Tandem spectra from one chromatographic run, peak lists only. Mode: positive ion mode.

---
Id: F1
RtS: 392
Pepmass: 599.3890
mass: [89.060, 144.078, 149.085, 157.048, 165.090, 166.091, 177.113, 188.091, 194.085, 232.128, 259.116, 271.205, 303.083, 337.199, 409.208, 409.256, 410.261, 599.388]
y: [8, 5, 7, 4, 7, 8, 8, 4, 5, 5, 5, 5, 4, 6, 5, 6, 5, 100]

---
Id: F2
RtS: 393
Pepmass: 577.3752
mass: [89.061, 131.977, 133.086, 144.077, 166.091, 177.113, 188.106, 189.123, 211.126, 221.149, 254.141, 277.061, 299.302, 333.193, 337.249, 420.228, 443.958, 577.377]
y: [3, 3, 10, 3, 4, 5, 5, 3, 3, 3, 3, 3, 3, 5, 3, 4, 2, 100]

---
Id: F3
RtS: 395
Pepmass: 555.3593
mass: [89.061, 133.084, 166.089, 177.110, 188.101, 210.119, 221.140, 276.158, 333.197, 377.222, 533.351, 533.846, 544.375, 552.349, 552.878, 553.268, 553.381, 555.362]
y: [2, 3, 3, 1, 2, 2, 1, 1, 1, 1, 3, 2, 1, 1, 5, 1, 1, 100]

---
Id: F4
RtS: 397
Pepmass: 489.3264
mass: [80.055, 83.081, 85.099, 89.059, 90.064, 102.068, 133.086, 134.087, 146.092, 166.094, 177.111, 188.103, 289.930, 333.196, 399.269, 486.317, 487.352, 489.320]
y: [3, 2, 7, 16, 4, 3, 10, 3, 3, 9, 8, 3, 3, 3, 3, 4, 3, 100]

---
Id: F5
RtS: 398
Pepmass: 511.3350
mass: [89.062, 133.087, 144.072, 161.110, 166.089, 177.114, 181.127, 267.181, 299.102, 343.331, 457.312, 468.331, 489.334, 508.858, 509.341, 509.708, 509.831, 511.335]
y: [5, 6, 5, 5, 12, 5, 3, 5, 4, 3, 4, 5, 3, 4, 5, 6, 4, 100]

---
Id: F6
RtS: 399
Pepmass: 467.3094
mass: [83.080, 89.058, 97.108, 98.105, 102.067, 124.079, 125.135, 131.070, 133.080, 144.075, 188.103, 289.169, 400.457, 429.339, 464.295, 464.787, 465.302, 467.308]
y: [2, 2, 2, 2, 2, 2, 2, 2, 3, 2, 4, 2, 2, 2, 4, 2, 2, 100]

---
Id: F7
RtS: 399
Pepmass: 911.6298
mass: [87.042, 177.108, 220.127, 233.887, 259.110, 281.035, 287.107, 326.036, 353.188, 354.303, 470.343, 482.246, 511.336, 797.563, 907.674, 908.672, 909.151, 911.626]
y: [1, 2, 1, 1, 1, 1, 1, 1, 1, 1, 1, 1, 1, 1, 2, 3, 1, 100]

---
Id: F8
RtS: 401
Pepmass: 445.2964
mass: [85.100, 108.060, 121.115, 134.083, 165.093, 166.092, 189.980, 203.179, 218.993, 225.083, 269.179, 293.957, 333.192, 334.181, 383.173, 393.202, 443.291, 445.297]
y: [8, 5, 5, 10, 7, 5, 5, 7, 8, 5, 4, 3, 4, 5, 7, 3, 6, 100]

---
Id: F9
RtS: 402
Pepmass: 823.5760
mass: [89.061, 133.083, 166.956, 197.072, 299.295, 577.283, 802.612, 818.979, 819.623, 820.653, 821.627, 821.740, 823.575]
y: [1, 1, 1, 1, 1, 1, 1, 1, 1, 1, 1, 1, 100]

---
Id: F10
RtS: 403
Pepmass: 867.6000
mass: [89.061, 90.064, 214.063, 229.106, 295.086, 299.157, 301.077, 342.049, 388.018, 404.936, 455.015, 557.407, 719.261, 779.555, 824.573, 864.641, 865.265, 867.605]
y: [3, 4, 3, 5, 3, 5, 5, 4, 3, 2, 3, 3, 4, 6, 3, 4, 3, 100]

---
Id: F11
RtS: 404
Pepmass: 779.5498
mass: [775.599, 779.550]
y: [1, 100]

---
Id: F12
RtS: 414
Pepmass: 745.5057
mass: [83.050, 109.058, 127.151, 199.055, 233.119, 253.109, 270.998, 297.166, 309.282, 326.191, 462.284, 479.246, 517.326, 618.160, 618.277, 655.316, 725.537, 745.506]
y: [4, 4, 3, 3, 4, 6, 5, 4, 4, 3, 3, 3, 4, 4, 5, 3, 4, 100]

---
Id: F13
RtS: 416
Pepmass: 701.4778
mass: [108.056, 130.079, 223.839, 309.276, 335.047, 360.911, 383.311, 419.230, 439.189, 463.227, 479.230, 521.405, 535.268, 542.205, 559.871, 698.242, 698.486, 701.486]
y: [10, 5, 4, 6, 6, 5, 4, 4, 3, 6, 4, 4, 3, 4, 5, 7, 4, 100]

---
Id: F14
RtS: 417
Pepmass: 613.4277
mass: [121.105, 123.044, 140.070, 161.056, 167.070, 179.094, 197.073, 275.152, 285.217, 305.163, 331.166, 353.154, 369.299, 403.195, 610.295, 610.355, 611.393, 613.430]
y: [4, 2, 2, 3, 3, 2, 2, 2, 2, 2, 3, 3, 2, 2, 2, 2, 2, 100]

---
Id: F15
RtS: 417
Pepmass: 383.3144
mass: [101.070, 125.023, 135.001, 155.026, 157.017, 159.015, 179.008, 181.085, 184.986, 223.093, 229.052, 247.063, 268.057, 305.221, 321.160, 359.181, 381.192, 383.312]
y: [10, 10, 7, 7, 11, 8, 8, 8, 8, 8, 8, 8, 10, 10, 8, 9, 14, 100]

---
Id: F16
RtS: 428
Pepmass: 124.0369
mass: [101.018, 124.040]
y: [58, 100]

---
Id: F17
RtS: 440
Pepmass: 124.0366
mass: [123.076, 124.036, 124.087]
y: [5, 43, 100]

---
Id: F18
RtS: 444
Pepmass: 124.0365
mass: [107.071]
y: [100]

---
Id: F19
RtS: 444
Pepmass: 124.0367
mass: [97.011, 124.036]
y: [49, 100]

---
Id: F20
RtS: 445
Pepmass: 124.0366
mass: [84.055, 90.001, 97.011, 118.966, 124.037]
y: [23, 25, 22, 25, 100]

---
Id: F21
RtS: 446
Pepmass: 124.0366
mass: [103.902, 115.963, 124.038]
y: [39, 64, 100]

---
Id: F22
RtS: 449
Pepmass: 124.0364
mass: [115.964, 124.035]
y: [11, 100]

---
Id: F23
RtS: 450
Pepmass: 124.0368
mass: [75.950, 83.071, 89.002, 124.036]
y: [30, 25, 22, 100]

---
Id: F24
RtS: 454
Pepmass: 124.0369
mass: [119.534, 124.036]
y: [30, 100]

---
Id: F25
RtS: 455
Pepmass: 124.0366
mass: [102.942, 124.037]
y: [21, 100]

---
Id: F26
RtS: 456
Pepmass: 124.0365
mass: [112.041, 124.035]
y: [25, 100]

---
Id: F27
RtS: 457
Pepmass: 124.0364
mass: [123.090, 124.037, 124.086]
y: [16, 36, 100]

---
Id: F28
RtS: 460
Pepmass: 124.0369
mass: [101.139, 124.035]
y: [23, 100]

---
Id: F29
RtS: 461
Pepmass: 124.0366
mass: [123.083, 124.039, 124.082]
y: [25, 31, 100]

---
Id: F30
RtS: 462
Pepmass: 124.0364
mass: [123.078, 124.037, 124.087]
y: [12, 24, 100]

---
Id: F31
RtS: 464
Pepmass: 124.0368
mass: [97.078, 124.035]
y: [38, 100]

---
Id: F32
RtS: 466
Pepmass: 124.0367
mass: [83.061, 121.955, 124.036]
y: [16, 14, 100]

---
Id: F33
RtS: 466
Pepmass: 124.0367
mass: [84.050, 96.067, 97.009, 106.011, 112.038, 124.036]
y: [25, 22, 81, 49, 23, 100]

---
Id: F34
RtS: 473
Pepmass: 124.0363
mass: [107.055, 124.037]
y: [23, 100]

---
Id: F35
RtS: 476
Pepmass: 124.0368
mass: [123.093, 123.866, 124.037, 124.086]
y: [14, 4, 22, 100]

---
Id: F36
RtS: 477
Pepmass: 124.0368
mass: [123.072, 123.963, 124.038, 124.086]
y: [5, 8, 20, 100]

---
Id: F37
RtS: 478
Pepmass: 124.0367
mass: [116.963, 124.037]
y: [14, 100]

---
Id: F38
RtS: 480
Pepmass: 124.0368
mass: [123.080, 124.036, 124.086]
y: [11, 25, 100]

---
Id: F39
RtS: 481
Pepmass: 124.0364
mass: [123.077, 123.095, 124.041, 124.086]
y: [5, 3, 12, 100]

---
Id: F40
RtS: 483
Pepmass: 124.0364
mass: [83.059, 124.037]
y: [21, 100]

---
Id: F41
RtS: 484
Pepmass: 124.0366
mass: [83.064, 88.006, 96.062, 98.008, 122.041, 124.036]
y: [30, 29, 60, 31, 37, 100]

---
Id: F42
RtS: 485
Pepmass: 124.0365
mass: [123.074, 123.094, 124.037, 124.064, 124.088]
y: [2, 5, 31, 5, 100]

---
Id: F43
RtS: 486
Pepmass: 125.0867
mass: [82.939, 83.062, 108.045, 125.086]
y: [11, 37, 10, 100]

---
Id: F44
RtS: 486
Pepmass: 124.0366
mass: [84.062, 108.079, 124.035]
y: [44, 62, 100]

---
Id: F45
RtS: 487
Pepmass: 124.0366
mass: [84.059, 97.009, 124.037]
y: [25, 32, 100]

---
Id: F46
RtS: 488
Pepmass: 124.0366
mass: [83.060, 124.036]
y: [41, 100]

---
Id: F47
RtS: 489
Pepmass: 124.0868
mass: [112.039, 124.087]
y: [5, 100]

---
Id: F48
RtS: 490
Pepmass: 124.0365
mass: [83.060, 88.004, 124.036]
y: [14, 15, 100]

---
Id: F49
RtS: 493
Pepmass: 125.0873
mass: [124.038, 124.085, 125.039, 125.085]
y: [16, 100, 5, 18]

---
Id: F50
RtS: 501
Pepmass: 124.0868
mass: [83.060, 124.085]
y: [7, 100]

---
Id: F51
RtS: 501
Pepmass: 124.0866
mass: [83.062, 101.042, 124.085]
y: [3, 5, 100]

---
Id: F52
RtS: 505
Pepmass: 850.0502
mass: [151.114, 236.129, 244.925, 245.948, 246.926, 248.906, 277.935, 291.128, 293.172, 339.941, 353.158, 554.325, 675.976, 808.001, 808.956, 809.013, 846.699, 850.058]
y: [7, 7, 6, 9, 6, 6, 6, 6, 8, 6, 6, 7, 8, 100, 10, 18, 7, 15]

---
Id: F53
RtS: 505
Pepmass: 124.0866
mass: [123.087, 124.036, 124.087]
y: [11, 19, 100]

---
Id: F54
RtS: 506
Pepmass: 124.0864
mass: [83.062, 124.086]
y: [9, 100]

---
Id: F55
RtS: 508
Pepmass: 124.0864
mass: [84.050, 124.087]
y: [2, 100]

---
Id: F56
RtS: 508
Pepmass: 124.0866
mass: [83.060, 124.086]
y: [10, 100]

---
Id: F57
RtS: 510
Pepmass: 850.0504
mass: [161.978, 192.004, 210.923, 212.926, 243.938, 246.921, 253.107, 290.939, 321.132, 407.206, 563.967, 675.974, 676.979, 677.149, 693.991, 808.003, 809.010, 835.277]
y: [7, 5, 5, 6, 8, 7, 5, 5, 5, 5, 5, 18, 7, 5, 5, 100, 21, 5]

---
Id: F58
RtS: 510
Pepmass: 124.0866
mass: [123.095, 124.036, 124.086]
y: [11, 12, 100]

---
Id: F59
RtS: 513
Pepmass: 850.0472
mass: [95.083, 123.069, 165.934, 223.876, 227.124, 227.917, 228.911, 233.172, 234.946, 245.929, 275.026, 299.926, 359.951, 675.981, 789.379, 808.000, 808.990, 850.055]
y: [5, 5, 6, 5, 7, 6, 7, 5, 5, 8, 6, 6, 10, 19, 8, 100, 21, 9]

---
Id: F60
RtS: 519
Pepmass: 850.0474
mass: [126.049, 157.122, 197.069, 234.969, 242.085, 243.963, 245.937, 318.993, 321.258, 330.151, 479.191, 655.977, 675.982, 807.999, 809.003, 809.997, 847.593, 850.040]
y: [4, 4, 5, 4, 4, 4, 8, 4, 4, 4, 4, 4, 10, 100, 14, 5, 4, 11]

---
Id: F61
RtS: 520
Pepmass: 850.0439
mass: [126.059, 152.041, 155.978, 170.989, 243.942, 245.939, 248.921, 254.973, 279.105, 422.290, 489.382, 583.977, 675.990, 808.004, 809.003, 847.525, 847.581, 850.045]
y: [4, 4, 5, 5, 5, 18, 8, 5, 5, 5, 5, 7, 10, 100, 29, 5, 5, 12]

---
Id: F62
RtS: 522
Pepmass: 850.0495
mass: [123.044, 148.958, 173.992, 236.952, 243.944, 245.930, 337.948, 543.963, 621.398, 655.969, 675.982, 677.656, 767.977, 808.001, 809.003, 847.653, 848.319, 850.050]
y: [7, 5, 5, 5, 9, 7, 5, 5, 5, 5, 10, 9, 5, 100, 29, 5, 6, 15]

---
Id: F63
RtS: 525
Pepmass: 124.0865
mass: [123.087, 123.117, 123.964, 124.032, 124.059, 124.086, 124.115]
y: [11, 2, 3, 13, 3, 100, 4]

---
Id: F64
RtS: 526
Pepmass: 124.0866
mass: [107.060, 124.087]
y: [5, 100]

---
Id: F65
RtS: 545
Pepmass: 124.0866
mass: [83.060, 124.087]
y: [14, 100]

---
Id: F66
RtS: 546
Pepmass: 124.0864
mass: [123.092, 124.038, 124.087]
y: [11, 7, 100]

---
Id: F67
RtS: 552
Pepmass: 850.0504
mass: [123.040, 123.080, 164.968, 185.949, 236.968, 245.939, 246.920, 247.944, 248.917, 299.928, 399.273, 675.990, 695.996, 808.001, 808.100, 808.997, 810.007, 850.057]
y: [5, 5, 5, 5, 5, 16, 7, 5, 9, 8, 5, 7, 5, 100, 6, 20, 5, 9]

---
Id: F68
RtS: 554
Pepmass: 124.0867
mass: [83.061, 124.087]
y: [5, 100]

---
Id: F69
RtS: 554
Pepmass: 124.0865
mass: [83.060, 124.086]
y: [5, 100]

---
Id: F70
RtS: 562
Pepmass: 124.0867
mass: [83.058, 124.087]
y: [10, 100]

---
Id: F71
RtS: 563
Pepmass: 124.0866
mass: [83.057, 124.086]
y: [5, 100]

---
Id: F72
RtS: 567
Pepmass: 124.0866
mass: [123.087, 123.856, 124.035, 124.087]
y: [12, 2, 12, 100]

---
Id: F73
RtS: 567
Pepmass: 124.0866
mass: [83.059, 124.086]
y: [3, 100]

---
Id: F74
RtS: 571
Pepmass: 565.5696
mass: [85.023, 95.085, 100.047, 154.992, 163.110, 209.156, 281.295, 282.282, 283.287, 299.306, 300.309, 309.329, 310.313, 311.316, 327.338, 328.338, 563.531, 565.565]
y: [4, 3, 3, 3, 3, 3, 14, 71, 8, 46, 15, 23, 49, 14, 51, 7, 4, 100]
